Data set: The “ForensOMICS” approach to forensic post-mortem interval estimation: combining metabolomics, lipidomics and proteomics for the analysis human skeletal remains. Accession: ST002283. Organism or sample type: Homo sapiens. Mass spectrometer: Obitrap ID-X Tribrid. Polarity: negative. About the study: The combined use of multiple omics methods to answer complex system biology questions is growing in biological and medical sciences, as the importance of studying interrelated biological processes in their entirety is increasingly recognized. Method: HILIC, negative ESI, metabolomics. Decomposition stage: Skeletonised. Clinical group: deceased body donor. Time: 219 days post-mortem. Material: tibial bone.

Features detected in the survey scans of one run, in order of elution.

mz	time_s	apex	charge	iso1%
841.834	815	3.4e4	-	-
913.678	816	4.3e4	1	34
685.340	816	3.5e4	-	-
709.361	817	3.7e4	-	-
937.700	817	4.7e4	-	-
911.677	818	1.5e5	-	-
873.700	818	4.5e4	1	57
987.692	818	9.2e4	-	-
377.242	819	2.9e4	-	-
1043.855	821	3.9e4	-	-
965.839	822	4.0e4	1	70
975.868	823	1.4e5	1	67
1077.834	823	7.0e4	-	-
943.857	823	5.2e4	1	75
1111.851	823	4.8e4	1	68
1121.885	823	4.4e4	-	-
1067.807	823	3.2e4	-	-
1044.859	823	3.9e4	-	-
1001.883	823	3.4e4	1	80
936.907	823	2.7e4	-	-
939.823	824	3.2e4	-	-
949.852	825	1.3e5	1	63
935.903	825	8.2e4	-	-
940.827	825	3.1e4	-	-
917.842	825	4.9e4	1	49
1017.838	825	4.7e4	1	78
990.791	828	4.2e4	-	-
981.760	828	3.4e4	-	-
1068.735	830	2.8e4	-	-
923.838	831	3.2e4	1	62
979.758	833	1.1e5	-	-
829.834	833	3.0e4	-	-
1056.776	835	4.2e4	-	-
947.912	835	3.2e4	1	85
895.881	839	1.5e5	1	70
978.760	839	1.2e5	-	-
989.790	841	9.4e4	-	-
1055.773	841	4.4e4	-	-
377.242	841	2.8e4	-	-
977.757	842	1.6e5	-	-
